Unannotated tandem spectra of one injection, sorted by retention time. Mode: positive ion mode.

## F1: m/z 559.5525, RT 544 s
-----
149.0304 : 64%;
164.9209 : 45%;
228.2015 : 42%;
233.1134 : 100%;
261.9522 : 70%;
263.1283 : 49%;
274.1408 : 42%;
278.2321 : 51%;
293.2633 : 62%;
294.8080 : 44%;
299.2772 : 67%;
301.1856 : 50%;
307.1477 : 50%;
308.9801 : 55%;
315.1239 : 51%;
323.1523 : 42%;
356.1444 : 44%;
359.3301 : 56%;
504.3383 : 44%;
556.4537 : 60%;
557.3876 : 50%;
557.4305 : 53%
-----

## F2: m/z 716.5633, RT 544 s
-----
173.1549 : 32%;
185.1493 : 23%;
226.9561 : 23%;
231.1974 : 18%;
265.9713 : 28%;
272.1951 : 28%;
362.9618 : 20%;
375.2480 : 19%;
397.2731 : 22%;
427.2852 : 23%;
495.4948 : 19%;
647.5818 : 22%;
681.4536 : 20%;
712.4834 : 61%;
712.7645 : 20%;
712.9878 : 100%;
713.5181 : 24%;
713.5533 : 37%;
713.9907 : 35%;
714.5356 : 69%;
714.6088 : 23%;
715.0240 : 34%
-----

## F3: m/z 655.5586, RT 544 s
-----
133.8549 : 34%;
158.9634 : 100%;
159.1222 : 34%;
226.9491 : 49%;
249.1486 : 37%;
328.1943 : 37%;
345.2054 : 46%;
374.2432 : 41%;
375.2157 : 37%;
384.2147 : 36%;
385.2288 : 36%;
399.2368 : 35%;
401.9394 : 49%;
403.2467 : 90%;
427.1729 : 37%;
431.3135 : 41%;
572.1602 : 36%;
637.4735 : 36%;
652.5005 : 43%;
653.4398 : 62%;
653.4885 : 39%;
653.5226 : 54%
-----

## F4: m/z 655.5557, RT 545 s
-----
187.1432 : 64%;
227.1299 : 56%;
255.1921 : 57%;
343.2444 : 62%;
344.2203 : 94%;
345.2627 : 54%;
385.2360 : 76%;
386.2358 : 52%;
399.2581 : 75%;
399.3197 : 58%;
401.2377 : 65%;
403.2489 : 56%;
429.3492 : 52%;
455.3694 : 68%;
523.1000 : 55%;
581.3428 : 100%;
581.4723 : 61%;
629.0804 : 55%;
629.7859 : 64%;
653.4493 : 57%;
653.5276 : 69%;
653.7571 : 73%
-----

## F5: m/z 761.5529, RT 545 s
-----
158.9623 : 6%;
226.9497 : 6%;
265.9577 : 11%;
277.8437 : 5%;
352.9019 : 7%;
362.9217 : 5%;
453.2882 : 6%;
556.8699 : 9%;
727.5075 : 100%;
727.6118 : 5%;
728.0092 : 81%;
728.5143 : 46%;
729.0092 : 15%;
730.0002 : 8%;
736.9815 : 5%;
757.5832 : 16%;
758.5587 : 9%;
758.5905 : 6%;
759.5385 : 10%;
759.5490 : 10%;
759.5894 : 21%;
761.5474 : 17%
-----

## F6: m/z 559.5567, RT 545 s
-----
129.9857 : 59%;
144.0808 : 59%;
158.9639 : 66%;
178.9220 : 77%;
233.1236 : 68%;
274.1864 : 66%;
282.2797 : 75%;
291.1892 : 75%;
297.8576 : 59%;
300.2471 : 61%;
339.1599 : 62%;
349.2945 : 70%;
357.2142 : 100%;
376.3151 : 62%;
445.3301 : 80%;
471.3740 : 75%;
472.8300 : 80%;
475.3457 : 71%;
505.3695 : 75%;
524.3378 : 88%;
557.3679 : 64%;
557.4343 : 82%
-----

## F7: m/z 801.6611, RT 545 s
-----
158.9643 : 55%;
177.0914 : 28%;
226.9540 : 100%;
255.1699 : 28%;
261.1028 : 32%;
362.9219 : 35%;
430.9070 : 28%;
485.3068 : 28%;
486.3735 : 32%;
516.3361 : 33%;
545.3388 : 58%;
562.0867 : 27%;
585.4832 : 33%;
660.9766 : 44%;
661.1913 : 34%;
736.7116 : 27%;
778.8527 : 28%;
783.5549 : 29%;
797.6124 : 35%;
798.8811 : 28%;
799.0573 : 28%;
799.6228 : 68%
-----

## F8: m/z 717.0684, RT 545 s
-----
173.1536 : 33%;
214.1561 : 42%;
226.9490 : 60%;
231.1976 : 50%;
272.2060 : 23%;
362.9240 : 32%;
375.9526 : 22%;
397.2759 : 26%;
403.2441 : 23%;
403.2873 : 23%;
429.2827 : 52%;
628.1082 : 33%;
634.1280 : 23%;
651.8874 : 25%;
670.1910 : 26%;
712.9793 : 28%;
713.5477 : 24%;
713.9883 : 34%;
714.5366 : 100%;
714.9664 : 28%;
715.0157 : 35%;
715.5093 : 22%
-----

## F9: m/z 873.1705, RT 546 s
-----
129.9857 : 29%;
172.9585 : 21%;
226.9527 : 72%;
265.9629 : 51%;
362.9255 : 79%;
401.9358 : 29%;
430.9172 : 33%;
431.9242 : 28%;
469.9179 : 48%;
563.0724 : 21%;
634.8793 : 23%;
673.9041 : 26%;
793.0464 : 24%;
810.6121 : 22%;
835.5740 : 22%;
837.5872 : 22%;
841.8918 : 20%;
855.2731 : 21%;
869.6193 : 64%;
869.6716 : 68%;
870.6436 : 52%;
871.6692 : 100%
-----

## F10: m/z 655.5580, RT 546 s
-----
129.9845 : 54%;
157.0366 : 79%;
158.9658 : 65%;
189.0986 : 68%;
205.1519 : 59%;
225.7712 : 63%;
226.9485 : 90%;
231.1967 : 57%;
263.0889 : 54%;
315.1937 : 62%;
345.2039 : 63%;
346.2089 : 83%;
347.2605 : 76%;
401.2644 : 100%;
403.1153 : 61%;
408.2098 : 55%;
479.3249 : 62%;
569.8636 : 60%;
591.4692 : 84%;
601.4445 : 60%;
628.7457 : 61%;
653.4860 : 76%
-----

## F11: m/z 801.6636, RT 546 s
-----
158.9626 : 45%;
159.9708 : 29%;
226.9524 : 59%;
263.1534 : 33%;
273.1500 : 28%;
297.2570 : 34%;
373.2350 : 33%;
418.3607 : 29%;
432.9080 : 37%;
487.3198 : 34%;
661.4363 : 30%;
696.4606 : 32%;
713.5200 : 31%;
727.5237 : 42%;
735.4970 : 31%;
769.5123 : 32%;
780.0624 : 37%;
783.5195 : 38%;
798.3409 : 29%;
798.5782 : 30%;
799.5524 : 39%;
799.6273 : 100%
-----

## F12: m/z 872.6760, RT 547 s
-----
157.8126 : 32%;
169.0931 : 35%;
226.9524 : 83%;
228.9706 : 33%;
265.9613 : 52%;
292.1603 : 29%;
333.9756 : 29%;
337.1118 : 38%;
362.9286 : 54%;
371.2132 : 27%;
401.9293 : 32%;
430.9113 : 65%;
498.8967 : 45%;
718.9323 : 27%;
779.5071 : 28%;
803.5411 : 43%;
810.5964 : 38%;
841.2046 : 34%;
869.6517 : 83%;
869.7302 : 30%;
870.0865 : 31%;
870.6533 : 100%
-----

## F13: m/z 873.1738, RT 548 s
-----
153.0869 : 33%;
226.9537 : 96%;
265.9603 : 92%;
362.9272 : 68%;
401.9363 : 37%;
430.9065 : 59%;
456.8294 : 32%;
469.9300 : 74%;
498.8993 : 74%;
541.9124 : 32%;
559.5307 : 52%;
599.4704 : 41%;
800.5983 : 36%;
816.3359 : 35%;
840.5636 : 35%;
846.5818 : 32%;
869.5728 : 43%;
869.6500 : 87%;
870.5983 : 88%;
870.6508 : 100%;
870.9017 : 51%;
871.6533 : 81%
-----

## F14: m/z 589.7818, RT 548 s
-----
217.9634 : 39%;
226.9536 : 40%;
251.1322 : 41%;
265.9671 : 74%;
275.1681 : 40%;
280.1583 : 49%;
293.1635 : 39%;
309.1643 : 39%;
320.8709 : 42%;
363.2257 : 44%;
365.1612 : 42%;
401.9579 : 50%;
456.8507 : 49%;
459.7754 : 55%;
471.2090 : 54%;
521.4205 : 48%;
558.4189 : 73%;
567.4446 : 50%;
572.5959 : 40%;
585.2126 : 49%;
587.4728 : 63%;
587.4915 : 100%
-----

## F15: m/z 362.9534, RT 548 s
-----
111.0028 : 38%;
156.1456 : 47%;
158.9621 : 100%;
159.9756 : 42%;
180.0806 : 55%;
207.1274 : 44%;
224.0948 : 38%;
226.9537 : 47%;
229.9282 : 42%;
243.0859 : 78%;
247.1773 : 49%;
261.1055 : 54%;
275.1681 : 39%;
293.1397 : 64%;
303.9903 : 42%;
308.3117 : 41%;
317.1948 : 40%;
329.2171 : 40%;
347.2009 : 38%;
360.2379 : 41%;
361.1497 : 39%;
361.2004 : 45%
-----

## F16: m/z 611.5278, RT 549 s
-----
133.0963 : 74%;
148.1088 : 78%;
151.9646 : 71%;
213.1113 : 86%;
226.0399 : 63%;
252.8716 : 66%;
262.7823 : 82%;
317.2050 : 74%;
327.1996 : 100%;
329.2070 : 65%;
332.2476 : 75%;
353.2930 : 69%;
357.2473 : 68%;
383.2628 : 65%;
425.3280 : 85%;
475.2754 : 71%;
567.3688 : 69%;
609.0757 : 78%;
609.4182 : 71%;
609.4701 : 78%;
609.7007 : 92%;
609.7542 : 77%
-----

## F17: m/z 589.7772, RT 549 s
-----
129.9847 : 65%;
135.8820 : 57%;
221.9803 : 51%;
226.9568 : 56%;
252.8874 : 51%;
265.9593 : 56%;
279.1157 : 62%;
303.2001 : 60%;
305.1668 : 86%;
305.1945 : 63%;
343.9773 : 70%;
365.1155 : 52%;
386.1881 : 54%;
413.2713 : 53%;
434.7216 : 52%;
467.7491 : 62%;
519.3716 : 52%;
525.3845 : 52%;
558.3872 : 72%;
580.1964 : 52%;
586.4294 : 56%;
587.5414 : 100%
-----

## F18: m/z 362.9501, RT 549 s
-----
90.9737 : 28%;
98.9441 : 25%;
118.9942 : 35%;
134.0915 : 28%;
142.0753 : 37%;
158.1823 : 33%;
158.9624 : 69%;
158.9887 : 31%;
179.0920 : 33%;
191.8979 : 33%;
226.9531 : 100%;
227.8553 : 39%;
233.1174 : 31%;
243.0992 : 78%;
243.1328 : 30%;
251.1164 : 24%;
252.1101 : 24%;
270.9750 : 27%;
321.1203 : 35%;
343.0191 : 29%;
360.2292 : 27%;
361.2482 : 27%
-----

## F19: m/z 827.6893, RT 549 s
-----
129.9869 : 52%;
158.9635 : 88%;
191.0290 : 77%;
226.9548 : 96%;
251.1242 : 42%;
275.1713 : 44%;
335.2010 : 43%;
375.2283 : 62%;
509.2742 : 44%;
545.3644 : 93%;
553.3506 : 55%;
567.4290 : 42%;
569.3435 : 50%;
655.0327 : 42%;
727.5040 : 60%;
766.8934 : 48%;
793.5377 : 67%;
802.2324 : 48%;
824.5834 : 44%;
825.0503 : 69%;
825.5844 : 96%;
825.6325 : 100%
-----

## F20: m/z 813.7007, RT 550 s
-----
129.9890 : 63%;
158.9653 : 91%;
177.0487 : 40%;
226.9493 : 100%;
262.1830 : 38%;
294.9367 : 46%;
324.1815 : 46%;
451.6630 : 39%;
497.3228 : 47%;
506.3972 : 45%;
527.3463 : 78%;
532.3402 : 48%;
536.7862 : 38%;
544.3665 : 45%;
585.4868 : 39%;
621.3572 : 41%;
693.5293 : 43%;
727.5067 : 48%;
728.5063 : 65%;
804.6115 : 40%;
810.6055 : 42%;
811.6223 : 79%
-----

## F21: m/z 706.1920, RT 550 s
-----
129.9831 : 19%;
158.9674 : 32%;
226.9538 : 100%;
227.9556 : 39%;
265.9572 : 23%;
294.9418 : 21%;
362.9282 : 67%;
365.0168 : 23%;
365.1347 : 65%;
366.1356 : 27%;
430.9097 : 34%;
431.9177 : 21%;
670.9514 : 24%;
689.7064 : 22%;
690.4576 : 20%;
690.9598 : 21%;
702.4719 : 22%;
702.8612 : 31%;
703.4694 : 21%;
703.5212 : 54%;
704.5182 : 52%;
704.5569 : 21%
-----

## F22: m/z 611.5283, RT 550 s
-----
183.1036 : 27%;
205.0836 : 32%;
226.9500 : 26%;
241.0662 : 27%;
247.1244 : 27%;
272.9102 : 29%;
281.1414 : 30%;
294.6879 : 30%;
297.1645 : 25%;
311.3152 : 29%;
327.1887 : 27%;
329.2053 : 100%;
330.2104 : 35%;
528.1739 : 24%;
542.4132 : 28%;
589.7352 : 56%;
590.0822 : 33%;
590.3962 : 27%;
609.3613 : 24%;
609.4258 : 56%;
609.4979 : 29%;
609.7561 : 34%
-----

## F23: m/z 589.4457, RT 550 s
-----
120.9875 : 33%;
150.0148 : 41%;
163.0946 : 34%;
226.9479 : 42%;
262.1158 : 37%;
277.1578 : 47%;
291.1957 : 35%;
304.9831 : 37%;
317.8897 : 34%;
355.3597 : 37%;
385.2474 : 39%;
388.8545 : 38%;
481.8098 : 38%;
518.9916 : 34%;
525.3306 : 38%;
541.0386 : 35%;
554.3810 : 34%;
584.8238 : 49%;
586.4599 : 37%;
587.4088 : 100%;
587.4673 : 62%;
587.5402 : 95%
-----

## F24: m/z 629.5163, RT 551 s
-----
147.1182 : 19%;
158.9673 : 20%;
178.1222 : 17%;
179.0629 : 17%;
219.0660 : 22%;
219.1249 : 17%;
317.1738 : 100%;
319.1532 : 19%;
347.2162 : 37%;
351.2258 : 18%;
373.2263 : 17%;
375.2426 : 27%;
375.3203 : 19%;
427.2973 : 17%;
465.2243 : 23%;
559.3813 : 28%;
594.4183 : 19%;
625.4542 : 22%;
626.2601 : 19%;
627.4667 : 43%;
627.8685 : 18%;
628.0093 : 23%
-----

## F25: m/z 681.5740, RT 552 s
-----
107.9692 : 18%;
129.9833 : 20%;
135.0064 : 22%;
170.1272 : 18%;
205.0437 : 18%;
264.2449 : 22%;
312.1402 : 23%;
349.9445 : 19%;
352.8861 : 18%;
365.1321 : 41%;
399.3034 : 20%;
401.2319 : 100%;
401.2834 : 20%;
446.2030 : 18%;
475.9784 : 18%;
523.9094 : 19%;
544.2579 : 20%;
589.8743 : 18%;
677.5621 : 27%;
679.3093 : 20%;
679.4998 : 22%;
679.5435 : 25%
-----

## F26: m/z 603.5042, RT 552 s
-----
129.1322 : 14%;
129.9869 : 39%;
158.9604 : 17%;
197.9739 : 16%;
226.9498 : 23%;
261.1090 : 15%;
265.9612 : 15%;
291.1924 : 19%;
307.1504 : 15%;
319.1861 : 37%;
340.3398 : 16%;
345.2439 : 28%;
346.2718 : 18%;
347.2191 : 100%;
348.2206 : 31%;
349.2385 : 16%;
359.2425 : 16%;
363.9390 : 17%;
534.5132 : 15%;
601.3909 : 18%;
601.4722 : 17%;
601.8103 : 16%
-----

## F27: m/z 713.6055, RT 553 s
-----
129.9888 : 36%;
367.1096 : 36%;
373.2388 : 35%;
382.2831 : 35%;
385.2272 : 33%;
401.2315 : 100%;
403.2528 : 86%;
427.2416 : 42%;
429.2616 : 34%;
453.1523 : 34%;
457.3053 : 31%;
471.3274 : 31%;
496.3304 : 31%;
587.3220 : 33%;
617.4380 : 34%;
629.4189 : 33%;
631.4161 : 35%;
669.5362 : 33%;
711.0201 : 44%;
711.1559 : 38%;
711.5190 : 40%;
711.5730 : 37%
-----

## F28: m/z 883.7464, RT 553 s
-----
129.9903 : 63%;
155.1063 : 47%;
158.9637 : 99%;
197.9783 : 67%;
226.9503 : 100%;
287.1177 : 46%;
307.2758 : 43%;
339.0423 : 46%;
345.1995 : 50%;
413.2541 : 65%;
429.2581 : 48%;
468.2744 : 44%;
489.2894 : 44%;
505.0382 : 54%;
581.4216 : 61%;
631.4081 : 51%;
721.6006 : 43%;
816.7640 : 44%;
848.6146 : 43%;
879.5948 : 46%;
879.6464 : 58%;
881.6623 : 63%
-----

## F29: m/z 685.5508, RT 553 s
-----
104.9877 : 9%;
159.1268 : 9%;
226.9496 : 27%;
230.1275 : 10%;
265.9642 : 25%;
291.0837 : 11%;
327.2538 : 9%;
401.2289 : 100%;
402.2345 : 27%;
403.2110 : 10%;
403.2433 : 13%;
431.2812 : 20%;
468.8598 : 9%;
555.3597 : 10%;
666.8246 : 11%;
681.5223 : 15%;
681.9668 : 11%;
682.4763 : 13%;
682.5291 : 13%;
683.5370 : 13%;
683.6467 : 13%;
683.9536 : 10%
-----

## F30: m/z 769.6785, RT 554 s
-----
70.0939 : 12%;
185.0920 : 13%;
226.9505 : 100%;
265.9697 : 20%;
283.0651 : 12%;
285.1835 : 15%;
362.9272 : 53%;
401.9462 : 13%;
430.9108 : 71%;
498.9003 : 42%;
614.4522 : 13%;
634.8641 : 12%;
700.5230 : 14%;
738.7578 : 15%;
745.5132 : 19%;
765.0175 : 14%;
765.5365 : 17%;
766.5873 : 15%;
767.5324 : 36%;
767.5794 : 19%;
767.7266 : 16%;
768.0164 : 21%
-----

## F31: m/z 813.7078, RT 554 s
-----
131.9929 : 56%;
132.9863 : 50%;
175.0331 : 49%;
200.9524 : 72%;
226.9545 : 76%;
227.0248 : 48%;
261.1475 : 56%;
265.9608 : 97%;
283.1520 : 50%;
315.1407 : 50%;
319.1495 : 48%;
419.2437 : 48%;
486.2984 : 49%;
541.3205 : 71%;
734.4617 : 48%;
743.5721 : 50%;
788.5215 : 56%;
798.5206 : 51%;
809.5950 : 65%;
810.6006 : 49%;
811.5970 : 100%;
813.7161 : 58%
-----

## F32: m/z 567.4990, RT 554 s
-----
99.0035 : 20%;
129.9875 : 22%;
158.9647 : 72%;
160.9656 : 25%;
191.0999 : 20%;
226.9543 : 100%;
241.0412 : 22%;
255.1281 : 30%;
265.9679 : 24%;
282.2892 : 19%;
316.2358 : 18%;
327.2321 : 28%;
369.2194 : 30%;
411.9263 : 18%;
485.5661 : 19%;
499.3472 : 22%;
499.3881 : 20%;
503.3367 : 21%;
536.3856 : 20%;
548.2498 : 20%;
564.5021 : 26%;
565.4285 : 48%
-----

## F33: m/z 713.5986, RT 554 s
-----
129.9864 : 67%;
200.9493 : 70%;
216.9268 : 58%;
226.9531 : 78%;
265.9624 : 97%;
284.9989 : 61%;
299.1884 : 55%;
401.2303 : 69%;
430.2711 : 68%;
431.2809 : 100%;
439.1648 : 55%;
453.2917 : 60%;
457.3269 : 56%;
459.3007 : 56%;
529.3622 : 59%;
666.6728 : 59%;
671.4461 : 62%;
689.5186 : 70%;
709.7317 : 55%;
710.5484 : 57%;
711.5317 : 89%;
711.5777 : 77%
-----

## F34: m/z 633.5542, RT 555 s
-----
129.9877 : 17%;
158.9658 : 39%;
160.9732 : 16%;
182.1520 : 16%;
203.0749 : 19%;
226.9486 : 100%;
265.9655 : 18%;
319.1912 : 21%;
348.2249 : 27%;
360.2191 : 16%;
361.2311 : 21%;
375.2401 : 30%;
426.3909 : 16%;
429.3402 : 16%;
605.7922 : 18%;
629.5182 : 16%;
630.4713 : 23%;
631.4531 : 23%;
631.4871 : 57%;
631.5293 : 30%;
631.5906 : 17%;
631.9506 : 18%
-----

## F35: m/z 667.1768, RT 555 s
-----
118.9682 : 27%;
183.0953 : 28%;
224.1008 : 32%;
226.9500 : 100%;
283.2657 : 44%;
311.2936 : 65%;
317.1736 : 40%;
359.2159 : 40%;
362.9257 : 49%;
411.2469 : 32%;
498.9095 : 30%;
558.3720 : 29%;
599.4815 : 41%;
626.4187 : 30%;
630.4316 : 55%;
661.1187 : 30%;
663.4898 : 37%;
664.5201 : 49%;
664.9532 : 69%;
665.4763 : 57%;
665.5305 : 70%;
665.6075 : 32%
-----

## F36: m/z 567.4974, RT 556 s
-----
129.9808 : 21%;
158.9621 : 69%;
200.9493 : 25%;
205.1202 : 21%;
226.9507 : 100%;
237.2432 : 22%;
252.1194 : 19%;
265.9604 : 19%;
267.1292 : 27%;
271.1483 : 27%;
282.2689 : 21%;
284.2681 : 24%;
294.6975 : 21%;
314.2160 : 32%;
377.9825 : 20%;
432.2000 : 24%;
446.2778 : 21%;
553.0977 : 22%;
564.3599 : 21%;
564.4071 : 23%;
565.3915 : 20%;
565.9105 : 29%
-----

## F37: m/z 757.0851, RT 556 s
-----
226.9497 : 17%;
265.9600 : 23%;
294.9283 : 14%;
362.9286 : 12%;
367.2119 : 10%;
374.2032 : 10%;
401.9397 : 12%;
430.9110 : 16%;
488.8796 : 14%;
541.3937 : 12%;
619.5085 : 10%;
702.6815 : 11%;
711.2789 : 12%;
727.5078 : 22%;
728.0215 : 15%;
736.5099 : 11%;
739.3730 : 11%;
753.5013 : 15%;
753.5685 : 15%;
754.5163 : 11%;
754.5844 : 11%;
755.5234 : 100%
-----

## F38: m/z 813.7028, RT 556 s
-----
129.9851 : 40%;
131.9927 : 43%;
158.9618 : 59%;
199.0174 : 44%;
226.9507 : 71%;
265.9672 : 46%;
384.4041 : 41%;
430.9095 : 40%;
557.3899 : 50%;
624.4140 : 52%;
713.9968 : 60%;
720.0085 : 50%;
771.0261 : 41%;
774.0410 : 40%;
777.5248 : 56%;
780.0332 : 44%;
783.5250 : 42%;
807.0157 : 47%;
809.5768 : 52%;
811.5902 : 100%;
811.8813 : 61%;
812.2017 : 46%
-----

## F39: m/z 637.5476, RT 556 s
-----
90.9737 : 29%;
129.9888 : 55%;
156.0188 : 30%;
158.9643 : 58%;
177.0856 : 32%;
226.9513 : 100%;
282.7469 : 26%;
294.9433 : 25%;
311.2936 : 25%;
323.3440 : 31%;
364.7354 : 25%;
369.1885 : 25%;
386.2660 : 29%;
460.6666 : 40%;
468.3296 : 25%;
499.3794 : 26%;
590.0713 : 31%;
603.4235 : 33%;
612.9438 : 25%;
623.1723 : 30%;
634.3116 : 29%;
634.9628 : 25%
-----

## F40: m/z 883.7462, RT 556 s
-----
129.9912 : 59%;
158.9649 : 43%;
161.0286 : 36%;
226.9500 : 100%;
233.0808 : 44%;
279.0873 : 34%;
379.2167 : 47%;
391.8121 : 39%;
404.2133 : 43%;
433.2491 : 36%;
433.3086 : 34%;
600.4344 : 42%;
629.3969 : 49%;
631.4166 : 67%;
632.4167 : 47%;
806.2137 : 34%;
813.6387 : 44%;
846.7548 : 43%;
859.5623 : 34%;
870.8043 : 41%;
881.5968 : 79%;
881.6393 : 59%
-----

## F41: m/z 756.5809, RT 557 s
-----
158.9624 : 49%;
226.9530 : 81%;
265.9601 : 53%;
362.9339 : 47%;
365.1442 : 51%;
447.2703 : 46%;
471.3078 : 49%;
498.8939 : 46%;
589.3428 : 49%;
712.3896 : 58%;
715.5287 : 45%;
719.4890 : 72%;
723.4871 : 47%;
733.8335 : 53%;
741.9932 : 76%;
752.8499 : 46%;
753.5401 : 69%;
753.5774 : 73%;
754.5092 : 100%;
754.5812 : 49%;
754.8312 : 73%;
755.0176 : 55%
-----

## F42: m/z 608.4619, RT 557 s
-----
129.9892 : 100%;
131.0935 : 49%;
135.0023 : 47%;
158.9586 : 45%;
203.0665 : 67%;
226.9618 : 48%;
265.9628 : 62%;
268.0859 : 47%;
337.0970 : 48%;
475.3276 : 44%;
503.3680 : 43%;
505.3911 : 67%;
525.4941 : 70%;
527.4242 : 44%;
571.4166 : 43%;
572.2393 : 44%;
589.4023 : 98%;
590.0729 : 57%;
590.7291 : 62%;
605.4770 : 46%;
605.5770 : 44%;
606.4560 : 92%
-----

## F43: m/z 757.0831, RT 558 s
-----
158.9584 : 20%;
160.1544 : 14%;
195.0846 : 15%;
226.9484 : 72%;
337.0994 : 14%;
365.1289 : 29%;
378.2383 : 16%;
430.9136 : 17%;
489.0255 : 16%;
499.3636 : 15%;
504.8640 : 15%;
641.0465 : 17%;
667.9318 : 16%;
717.0246 : 15%;
724.5137 : 16%;
739.8284 : 26%;
743.2454 : 23%;
753.5934 : 39%;
754.5279 : 34%;
755.0107 : 23%;
755.1852 : 14%;
755.5192 : 100%
-----

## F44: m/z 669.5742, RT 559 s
-----
129.9892 : 36%;
158.9664 : 49%;
226.9482 : 56%;
265.9558 : 42%;
279.1575 : 35%;
294.9357 : 37%;
303.0898 : 37%;
311.2967 : 56%;
333.1765 : 39%;
344.2174 : 44%;
385.2327 : 100%;
387.2482 : 41%;
389.2320 : 44%;
413.2555 : 35%;
666.1137 : 38%;
666.2471 : 36%;
666.7297 : 46%;
666.7881 : 65%;
667.1212 : 75%;
667.4744 : 90%;
667.5134 : 49%;
667.8088 : 37%
-----

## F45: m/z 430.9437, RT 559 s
-----
87.0046 : 9%;
90.9757 : 9%;
116.0731 : 12%;
125.0633 : 9%;
129.9901 : 12%;
132.8648 : 11%;
158.9637 : 100%;
162.0069 : 19%;
181.9858 : 9%;
184.8892 : 10%;
226.9529 : 76%;
227.9514 : 13%;
292.0923 : 12%;
297.1130 : 10%;
313.9099 : 9%;
325.1349 : 10%;
332.1863 : 12%;
347.1567 : 9%;
365.1342 : 18%;
391.2657 : 12%;
429.2603 : 11%;
429.3286 : 10%
-----

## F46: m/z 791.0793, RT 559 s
-----
226.9511 : 55%;
265.9662 : 30%;
291.1923 : 15%;
362.9241 : 13%;
381.3036 : 18%;
401.9364 : 19%;
634.8820 : 20%;
660.4597 : 14%;
713.8386 : 15%;
742.0694 : 14%;
756.5269 : 100%;
756.6362 : 14%;
756.8129 : 14%;
757.0307 : 80%;
757.5349 : 42%;
758.0328 : 43%;
764.2146 : 14%;
778.0031 : 13%;
787.5833 : 26%;
788.5919 : 21%;
789.0856 : 17%;
789.5705 : 19%
-----

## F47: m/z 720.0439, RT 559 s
-----
107.9671 : 37%;
158.9630 : 48%;
226.9531 : 99%;
243.9420 : 59%;
265.9559 : 36%;
333.2055 : 38%;
362.9253 : 57%;
379.9138 : 66%;
430.9198 : 47%;
452.2891 : 43%;
467.2550 : 36%;
527.9204 : 37%;
583.4058 : 36%;
670.4782 : 38%;
691.2015 : 37%;
715.5078 : 39%;
716.5285 : 100%;
716.5473 : 45%;
717.4988 : 94%;
717.9835 : 99%;
718.4825 : 43%;
718.5369 : 41%
-----

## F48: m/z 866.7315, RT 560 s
-----
158.9648 : 82%;
159.9807 : 44%;
190.0595 : 44%;
205.8844 : 53%;
219.0864 : 41%;
226.9517 : 87%;
304.9746 : 50%;
309.2274 : 40%;
362.9253 : 41%;
381.2141 : 44%;
443.2895 : 42%;
443.3075 : 43%;
500.3184 : 44%;
555.3502 : 41%;
555.8658 : 44%;
581.4161 : 45%;
613.4086 : 100%;
735.1785 : 41%;
817.0012 : 60%;
847.5402 : 44%;
863.6180 : 89%;
864.6301 : 44%
-----

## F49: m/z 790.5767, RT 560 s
-----
158.9641 : 15%;
211.0912 : 12%;
226.9507 : 51%;
233.9136 : 13%;
243.9465 : 15%;
265.9630 : 22%;
292.8744 : 14%;
447.9033 : 16%;
702.8563 : 14%;
756.5263 : 100%;
756.6108 : 20%;
757.0297 : 83%;
757.5322 : 44%;
758.0368 : 30%;
758.5177 : 15%;
759.3022 : 14%;
764.8357 : 17%;
787.5696 : 43%;
787.6120 : 17%;
788.0715 : 13%;
788.5641 : 41%;
788.6300 : 21%
-----

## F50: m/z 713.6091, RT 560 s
-----
129.9832 : 89%;
195.0901 : 60%;
217.0924 : 64%;
237.9731 : 65%;
265.9629 : 100%;
271.0014 : 69%;
273.1400 : 70%;
287.1176 : 76%;
327.2321 : 64%;
371.2360 : 70%;
404.2441 : 79%;
415.2831 : 61%;
428.2548 : 58%;
431.2768 : 74%;
457.2883 : 82%;
459.3217 : 61%;
645.4383 : 74%;
710.4420 : 73%;
710.9834 : 86%;
711.1365 : 86%;
711.5691 : 75%;
711.9269 : 63%
-----

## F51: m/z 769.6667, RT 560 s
-----
156.9917 : 14%;
158.9641 : 75%;
159.9682 : 14%;
161.0616 : 24%;
226.9523 : 100%;
240.1499 : 14%;
264.9726 : 14%;
265.9705 : 25%;
279.1541 : 14%;
290.9683 : 15%;
353.2290 : 14%;
362.9266 : 18%;
385.2748 : 15%;
430.9181 : 37%;
469.2948 : 20%;
484.2819 : 18%;
513.3239 : 16%;
744.8398 : 14%;
758.1191 : 17%;
765.4738 : 14%;
765.6029 : 21%;
766.5936 : 22%
-----

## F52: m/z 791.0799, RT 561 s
-----
226.9522 : 17%;
265.9617 : 6%;
362.9222 : 11%;
430.9171 : 10%;
451.8273 : 6%;
472.3876 : 6%;
699.4483 : 8%;
735.3066 : 6%;
756.5247 : 100%;
757.0271 : 62%;
757.2051 : 6%;
757.5324 : 25%;
758.0281 : 20%;
758.5193 : 8%;
770.4983 : 6%;
787.0261 : 6%;
787.5641 : 13%;
788.1952 : 13%;
788.3189 : 6%;
788.5781 : 16%;
789.0808 : 6%;
789.5494 : 8%
-----

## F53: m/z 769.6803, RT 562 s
-----
109.1031 : 12%;
129.9850 : 19%;
131.8693 : 12%;
158.9630 : 37%;
173.8718 : 13%;
184.8834 : 12%;
226.9515 : 100%;
251.2643 : 16%;
262.2455 : 29%;
263.2590 : 16%;
269.1773 : 13%;
362.9254 : 30%;
430.9090 : 26%;
485.2916 : 22%;
486.7755 : 14%;
487.2845 : 14%;
511.3389 : 14%;
638.5353 : 13%;
753.3563 : 13%;
766.5249 : 19%;
767.5311 : 19%;
767.5878 : 31%
-----

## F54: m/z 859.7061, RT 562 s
-----
173.1489 : 19%;
214.1603 : 28%;
226.9518 : 57%;
243.1728 : 30%;
265.9621 : 20%;
268.1734 : 16%;
301.2226 : 16%;
469.9162 : 17%;
547.4484 : 18%;
700.8953 : 18%;
746.5980 : 17%;
756.5458 : 18%;
792.5933 : 100%;
793.5934 : 36%;
815.9770 : 16%;
834.5887 : 20%;
843.3206 : 17%;
855.6404 : 30%;
856.5947 : 18%;
856.6622 : 23%;
857.6641 : 53%;
858.0874 : 17%
-----

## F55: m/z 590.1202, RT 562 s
-----
105.1057 : 37%;
254.0363 : 34%;
262.1602 : 34%;
263.1689 : 62%;
275.1600 : 97%;
276.1622 : 84%;
277.1670 : 31%;
303.1981 : 59%;
308.0705 : 31%;
317.0032 : 33%;
333.1987 : 46%;
516.9175 : 32%;
572.8569 : 38%;
576.0646 : 37%;
586.9064 : 37%;
586.9787 : 35%;
587.4166 : 59%;
587.4711 : 86%;
587.5500 : 92%;
587.9109 : 55%;
588.4304 : 100%;
588.4892 : 51%
-----

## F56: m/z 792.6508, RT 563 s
-----
155.0392 : 12%;
197.9793 : 13%;
208.1129 : 9%;
226.9496 : 15%;
242.1970 : 9%;
265.9621 : 12%;
376.3276 : 13%;
401.9433 : 8%;
571.3683 : 8%;
690.1917 : 8%;
755.6343 : 8%;
756.5292 : 100%;
757.0308 : 78%;
757.5309 : 34%;
758.0357 : 17%;
758.5780 : 9%;
765.5332 : 11%;
769.1794 : 9%;
788.5872 : 11%;
789.5444 : 9%;
789.8665 : 9%;
790.1821 : 8%
-----

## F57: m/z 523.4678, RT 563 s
-----
124.0378 : 62%;
129.8357 : 52%;
129.9853 : 86%;
158.9660 : 93%;
164.9176 : 75%;
184.8834 : 86%;
184.9808 : 57%;
193.8198 : 46%;
235.1345 : 77%;
255.0643 : 66%;
264.2702 : 43%;
270.3042 : 61%;
283.2687 : 68%;
290.1476 : 62%;
298.3443 : 50%;
391.0763 : 73%;
479.3675 : 61%;
487.9215 : 59%;
520.3641 : 80%;
521.3353 : 100%;
521.4624 : 50%;
521.8575 : 64%
-----

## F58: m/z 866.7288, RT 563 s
-----
95.8590 : 44%;
115.1099 : 49%;
158.9662 : 66%;
226.9486 : 100%;
249.1557 : 50%;
303.1516 : 54%;
330.2133 : 46%;
443.4006 : 53%;
583.2559 : 46%;
584.2936 : 45%;
587.3436 : 75%;
595.3773 : 45%;
613.4011 : 65%;
625.3087 : 45%;
641.4432 : 46%;
744.0358 : 46%;
774.7437 : 48%;
843.1188 : 60%;
845.2219 : 45%;
863.6346 : 47%;
863.6438 : 59%;
865.1003 : 73%
-----

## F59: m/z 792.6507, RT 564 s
-----
85.9967 : 6%;
158.9656 : 8%;
197.9757 : 8%;
226.9528 : 9%;
254.8777 : 6%;
265.9680 : 6%;
356.0388 : 6%;
376.3267 : 6%;
387.2682 : 6%;
472.3156 : 7%;
623.9536 : 7%;
715.1522 : 6%;
728.4918 : 6%;
756.3019 : 6%;
756.5317 : 99%;
757.0305 : 100%;
757.5287 : 51%;
758.0289 : 21%;
758.5487 : 14%;
759.0320 : 8%;
788.5870 : 7%;
789.6025 : 7%
-----

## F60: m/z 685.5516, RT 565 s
-----
45.0178 : 12%;
129.9890 : 16%;
151.0739 : 12%;
226.9522 : 19%;
263.1601 : 12%;
265.9627 : 27%;
313.1637 : 12%;
315.1763 : 13%;
333.2167 : 13%;
344.1993 : 13%;
361.2341 : 18%;
362.2425 : 15%;
401.2309 : 100%;
402.2315 : 35%;
403.2267 : 13%;
427.2503 : 14%;
429.2640 : 15%;
444.9482 : 13%;
563.3650 : 13%;
667.7988 : 16%;
673.8145 : 13%;
683.5411 : 22%
-----

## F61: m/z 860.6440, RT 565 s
-----
128.9290 : 21%;
226.9523 : 45%;
240.8935 : 20%;
243.1723 : 28%;
243.1983 : 20%;
265.9608 : 30%;
385.2516 : 21%;
447.8936 : 21%;
710.5278 : 23%;
757.5343 : 29%;
759.0347 : 20%;
792.5961 : 60%;
792.6742 : 36%;
793.1919 : 24%;
793.5923 : 47%;
794.6030 : 37%;
814.5839 : 25%;
829.0109 : 23%;
831.6010 : 20%;
857.6652 : 97%;
858.6753 : 78%;
860.6520 : 100%
-----

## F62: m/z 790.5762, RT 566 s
-----
226.9518 : 7%;
243.9494 : 5%;
265.9572 : 5%;
294.9395 : 7%;
401.9407 : 6%;
515.8847 : 6%;
756.5288 : 100%;
757.0275 : 68%;
757.4517 : 5%;
757.5318 : 38%;
757.5975 : 5%;
757.6180 : 5%;
757.7144 : 5%;
758.0355 : 12%;
758.5356 : 10%;
764.1805 : 6%;
766.1235 : 6%;
786.5984 : 8%;
787.5902 : 5%;
788.0709 : 5%;
788.6135 : 12%;
790.5757 : 7%
-----

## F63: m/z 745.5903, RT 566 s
-----
115.1089 : 23%;
173.1525 : 24%;
185.1271 : 18%;
214.1563 : 18%;
226.9499 : 100%;
231.1950 : 22%;
265.9601 : 51%;
272.1998 : 28%;
302.2422 : 17%;
362.9290 : 17%;
401.9490 : 25%;
430.9183 : 18%;
709.4024 : 22%;
714.9814 : 18%;
741.5349 : 22%;
741.5880 : 19%;
741.8528 : 19%;
742.0071 : 22%;
742.4966 : 27%;
742.5532 : 26%;
743.5437 : 36%;
744.0464 : 32%
-----

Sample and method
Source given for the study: LapTop
MS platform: maXis
Study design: 47 runs from 96-well plate positions, measured on a maXis instrument.
Project: LapTop v2
